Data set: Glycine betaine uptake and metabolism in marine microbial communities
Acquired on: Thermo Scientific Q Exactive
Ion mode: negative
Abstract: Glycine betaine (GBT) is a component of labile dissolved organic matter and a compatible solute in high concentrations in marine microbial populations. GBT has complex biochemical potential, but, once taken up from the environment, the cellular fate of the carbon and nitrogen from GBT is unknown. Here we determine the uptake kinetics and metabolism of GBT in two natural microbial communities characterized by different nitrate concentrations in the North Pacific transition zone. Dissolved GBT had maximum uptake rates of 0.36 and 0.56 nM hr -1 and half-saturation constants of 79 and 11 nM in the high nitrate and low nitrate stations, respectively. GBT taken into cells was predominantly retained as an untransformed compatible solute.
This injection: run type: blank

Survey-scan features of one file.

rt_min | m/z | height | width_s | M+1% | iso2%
4.36 | 115.0390 | 3.6e5 | 32 | - | -
4.36 | 61.0270 | 3.0e5 | 14 | - | -
4.36 | 63.9913 | 2.4e5 | 13 | - | -
4.36 | 129.0912 | 1.4e5 | 9 | - | -
4.37 | 61.0167 | 7.5e5 | 4 | - | -
4.37 | 60.9737 | 1.8e5 | 8 | - | -
4.37 | 194.0757 | 1.7e5 | 17 | - | -
4.39 | 178.0266 | 1.1e5 | 6 | - | -
4.41 | 120.0557 | 3.5e5 | 9 | - | -
4.41 | 159.0668 | 2.5e5 | 10 | - | -
4.41 | 131.0354 | 2.5e5 | 10 | - | -
4.41 | 60.9787 | 2.4e5 | 16 | - | -
4.41 | 148.0508 | 1.9e5 | 8 | - | -
4.42 | 132.0558 | 6.2e5 | 8 | - | -
4.42 | 91.0290 | 5.9e5 | 8 | - | -
4.42 | 121.0509 | 3.9e5 | 7 | - | -
4.42 | 171.0670 | 3.2e5 | 9 | - | -
4.42 | 163.0618 | 3.1e5 | 7 | - | -
4.42 | 186.0781 | 2.9e5 | 5 | - | -
4.42 | 130.0401 | 2.8e5 | 9 | - | -
4.42 | 61.9983 | 2.8e5 | 12 | - | -
4.42 | 150.0665 | 2.6e5 | 6 | - | -
4.42 | 157.0513 | 2.4e5 | 6 | - | -
4.42 | 134.0351 | 2.4e5 | 17 | - | -
4.42 | 118.0400 | 2.1e5 | 9 | - | -
4.42 | 177.0776 | 1.9e5 | 5 | - | -
4.42 | 162.0666 | 1.5e5 | 6 | - | -
4.42 | 175.0620 | 1.5e5 | 5 | - | -
4.44 | 145.0511 | 5.8e5 | 11 | - | -
4.44 | 136.0507 | 2.9e5 | 7 | - | -
4.44 | 96.0556 | 1.6e5 | 6 | - | -
4.44 | 61.0102 | 1.5e5 | 8 | - | -
4.45 | 105.0447 | 3.6e5 | 8 | - | -
4.45 | 124.0506 | 2.1e5 | 9 | - | -
4.47 | 82.0399 | 7.2e5 | 9 | - | -
4.47 | 65.0133 | 6.6e5 | 6 | - | -
4.47 | 61.0173 | 5.9e5 | 12 | - | -
4.47 | 68.0130 | 4.0e5 | 17 | - | -
4.47 | 133.0511 | 3.1e5 | 5 | - | -
4.47 | 111.0553 | 2.5e5 | 7 | - | -
4.47 | 95.0240 | 2.1e5 | 5 | - | -
4.47 | 61.1154 | 1.9e5 | 8 | - | -
4.47 | 107.0240 | 1.8e5 | 9 | - | -
4.50 | 114.9352 | 5.6e5 | 8 | - | -
4.53 | 61.0268 | 3.0e5 | 19 | - | -
4.56 | 61.0167 | 7.1e5 | 6 | - | -
4.58 | 60.9665 | 5.9e5 | 8 | - | -
4.59 | 100.0393 | 1.4e5 | 12 | - | -
4.59 | 88.0028 | 1.0e5 | 12 | - | -
4.61 | 121.0509 | 2.2e5 | 7 | - | -
4.61 | 150.0665 | 1.4e5 | 7 | - | -
4.61 | 133.0510 | 1.2e5 | 7 | - | -
4.61 | 141.0005 | 1.2e5 | 34 | - | -
4.64 | 311.1693 | 1.4e5 | 27 | - | -
4.66 | 61.0168 | 6.6e5 | 8 | - | -
4.66 | 61.0359 | 2.9e5 | 36 | - | -
4.67 | 60.9674 | 3.0e5 | 7 | - | -
4.67 | 60.9782 | 2.7e5 | 9 | - | -
4.67 | 95.9790 | 1.4e5 | 18 | - | -
4.69 | 249.9704 | 2.8e5 | 162 | - | -
4.70 | 157.0115 | 1.2e5 | 6 | - | -
4.72 | 132.0557 | 6.6e5 | 4 | - | -
4.72 | 61.0032 | 3.7e5 | 12 | - | -
4.72 | 72.0079 | 1.5e5 | 12 | - | -
4.72 | 129.0912 | 1.5e5 | 30 | - | -
4.74 | 188.9389 | 1.4e5 | 15 | - | -
4.74 | 74.9927 | 1.2e5 | 12 | - | -
4.75 | 311.1692 | 1.8e5 | 5 | - | -
4.75 | 102.0549 | 1.1e5 | 7 | - | -
4.77 | 141.0005 | 1.0e5 | 6 | - | -
4.80 | 213.0730 | 1.8e5 | 7 | - | -
4.80 | 61.0099 | 1.6e5 | 8 | - | -
4.80 | 123.9011 | 1.6e5 | 45 | - | -
4.81 | 325.1846 | 1.5e5 | 23 | - | -
4.83 | 82.0399 | 7.1e5 | 8 | - | -
4.83 | 163.0617 | 4.0e5 | 9 | - | -
4.83 | 186.0780 | 2.8e5 | 9 | - | -
4.83 | 227.9887 | 1.6e5 | 18 | - | -
4.83 | 95.0240 | 1.4e5 | 12 | - | -
4.85 | 60.9566 | 3.4e5 | 35 | - | -
4.85 | 96.9687 | 1.3e5 | 12 | - | -
4.86 | 114.9352 | 5.7e5 | 20 | - | -
4.86 | 61.1154 | 2.3e5 | 10 | - | -
4.89 | 137.9397 | 1.1e5 | 36 | - | -
4.92 | 61.0045 | 2.9e5 | 14 | - | -
4.92 | 61.0057 | 2.1e5 | 13 | - | -
4.94 | 60.8696 | 7.5e5 | 14 | - | -
4.96 | 92.0495 | 1.5e5 | 20 | - | -
4.97 | 68.0130 | 5.9e5 | 3 | - | -
4.97 | 82.0287 | 5.6e5 | 4 | - | -
4.97 | 134.0351 | 5.1e5 | 7 | - | -
4.97 | 130.0401 | 5.0e5 | 8 | - | -
4.97 | 150.0665 | 4.6e5 | 8 | - | -
4.97 | 148.0508 | 4.0e5 | 24 | - | -
4.97 | 111.0553 | 3.8e5 | 4 | - | -
4.97 | 65.9972 | 3.8e5 | 8 | - | -
4.97 | 123.0554 | 3.8e5 | 10 | - | -
4.97 | 99.0190 | 3.2e5 | 5 | - | -
4.97 | 189.0777 | 2.6e5 | 8 | - | -
4.97 | 124.0506 | 2.5e5 | 26 | - | -
4.97 | 110.0349 | 2.3e5 | 12 | - | -
4.97 | 96.0080 | 1.1e5 | 14 | - | -
4.97 | 294.9039 | 9.1e4 | 10 | - | -
4.99 | 93.0002 | 4.0e5 | 17 | - | -
4.99 | 74.9927 | 1.3e5 | 15 | - | -
5.00 | 60.9567 | 3.3e5 | 12 | - | -
5.00 | 227.9853 | 2.2e5 | 26 | - | -
5.00 | 227.2015 | 1.4e5 | 22 | - | -
5.02 | 105.0448 | 5.7e5 | 8 | - | -
5.02 | 120.0557 | 5.7e5 | 8 | - | -
5.02 | 80.0106 | 2.2e5 | 122 | - | -
5.03 | 560.8771 | 1.7e5 | 21 | - | -
5.05 | 63.9995 | 1.7e5 | 46 | - | -
5.05 | 135.0967 | 1.4e5 | 18 | - | -
5.05 | 102.0549 | 1.3e5 | 21 | - | -
5.05 | 96.9763 | 1.1e5 | 9 | - | -
5.05 | 180.9575 | 8.6e4 | 8 | - | -
5.07 | 114.9352 | 6.0e5 | 13 | - | -
5.07 | 61.0267 | 3.4e5 | 9 | - | -
5.08 | 178.0806 | 2.2e5 | 37 | - | -
5.08 | 154.0866 | 1.7e5 | 19 | - | -
5.10 | 180.0935 | 4.6e5 | 34 | - | -
5.10 | 171.1384 | 3.0e5 | 92 | - | -
5.11 | 131.0703 | 1.7e5 | 18 | - | -
5.11 | 115.0389 | 9.9e4 | 9 | - | -
5.13 | 145.0511 | 6.5e5 | 7 | - | -
5.13 | 121.0509 | 6.0e5 | 8 | - | -
5.13 | 130.0401 | 5.6e5 | 8 | - | -
5.13 | 133.0510 | 5.1e5 | 10 | - | -
5.13 | 171.0669 | 5.0e5 | 7 | - | -
5.13 | 107.0434 | 4.2e5 | 10 | - | -
5.13 | 157.0512 | 4.1e5 | 10 | - | -
5.13 | 325.1848 | 1.4e5 | 6 | - | -
5.18 | 82.0399 | 7.4e5 | 8 | - | -
5.18 | 60.9665 | 7.2e5 | 8 | - | -
5.18 | 92.0243 | 5.3e5 | 15 | - | -
5.18 | 111.0553 | 3.7e5 | 9 | - | -
5.18 | 81.0446 | 3.2e5 | 11 | - | -
5.18 | 194.9055 | 2.7e5 | 11 | - | -
5.18 | 107.0240 | 1.9e5 | 7 | - | -
5.18 | 114.0186 | 1.9e5 | 32 | - | -
5.18 | 60.9741 | 1.5e5 | 8 | - | -
5.18 | 173.0824 | 1.5e5 | 9 | - | -
5.18 | 146.9651 | 1.2e5 | 11 | - | -
5.19 | 112.9845 | 1.4e5 | 7 | - | -
5.21 | 60.9671 | 6.3e5 | 8 | - | -
5.21 | 134.0351 | 3.1e5 | 8 | - | -
5.24 | 65.0134 | 5.7e5 | 9 | - | -
5.24 | 68.0130 | 3.9e5 | 9 | - | -
5.24 | 138.0663 | 2.8e5 | 9 | - | -
5.24 | 214.0803 | 2.3e5 | 6 | - | -
5.25 | 60.9787 | 2.9e5 | 8 | - | -
5.25 | 95.9830 | 1.5e5 | 8 | - | -
5.27 | 114.9352 | 5.4e5 | 8 | - | -
5.27 | 94.0287 | 4.3e5 | 20 | - | -
5.29 | 261.0964 | 3.7e5 | 22 | - | -
5.29 | 61.0368 | 1.8e5 | 6 | - | -
5.29 | 141.0004 | 1.0e5 | 9 | - | -
5.32 | 72.0079 | 1.5e5 | 17 | - | -
5.33 | 560.8758 | 1.2e5 | 10 | - | -
5.35 | 137.9396 | 1.0e5 | 6 | - | -
5.35 | 128.0344 | 8.7e4 | 6 | - | -
5.36 | 61.0168 | 6.3e5 | 5 | - | -
5.36 | 61.0270 | 3.5e5 | 31 | - | -
5.36 | 227.9832 | 2.1e5 | 33 | - | -
5.39 | 60.8695 | 7.5e5 | 10 | - | -
5.41 | 74.9927 | 1.3e5 | 7 | - | -
5.42 | 154.0866 | 1.5e5 | 12 | - | -
5.44 | 114.9352 | 6.4e5 | 7 | - | -
5.44 | 107.0433 | 3.1e5 | 6 | - | -
5.44 | 163.0618 | 2.7e5 | 12 | - | -
5.44 | 133.0511 | 1.9e5 | 6 | - | -
5.44 | 131.0354 | 1.5e5 | 6 | - | -
5.45 | 61.0050 | 3.1e5 | 14 | - | -
5.47 | 185.9696 | 2.3e5 | 23 | - | -
5.47 | 281.2490 | 1.2e5 | 13 | - | -
5.48 | 129.0912 | 1.7e5 | 83 | - | -
5.48 | 110.0349 | 1.4e5 | 7 | - | -
5.48 | 137.0363 | 7.5e4 | 7 | - | -
5.52 | 114.0186 | 1.3e5 | 10 | - | -
5.53 | 114.9351 | 5.9e5 | 4 | - | -
5.53 | 164.0346 | 2.1e5 | 71 | - | -
5.55 | 140.9854 | 1.5e5 | 29 | - | -
5.58 | 114.9352 | 5.7e5 | 14 | - | -
5.59 | 208.0615 | 8.9e4 | 5 | - | -
5.61 | 137.0438 | 2.9e5 | 19 | - | -
5.61 | 95.9790 | 2.0e5 | 56 | - | -
5.61 | 199.0365 | 1.8e5 | 15 | - | -
5.61 | 74.9927 | 1.4e5 | 8 | - | -
5.62 | 60.8697 | 7.3e5 | 11 | - | -
5.62 | 60.9668 | 7.0e5 | 5 | - | -
5.64 | 91.0291 | 7.5e5 | 4 | - | -
5.64 | 163.0617 | 5.9e5 | 6 | - | -
5.64 | 92.0243 | 5.5e5 | 8 | - | -
5.64 | 136.0507 | 5.3e5 | 5 | - | -
5.64 | 121.0509 | 5.1e5 | 5 | - | -
5.64 | 134.0351 | 4.3e5 | 3 | - | -
5.64 | 150.0665 | 3.6e5 | 14 | - | -
5.64 | 177.0774 | 3.3e5 | 5 | - | -
5.64 | 171.0669 | 3.3e5 | 10 | - | -
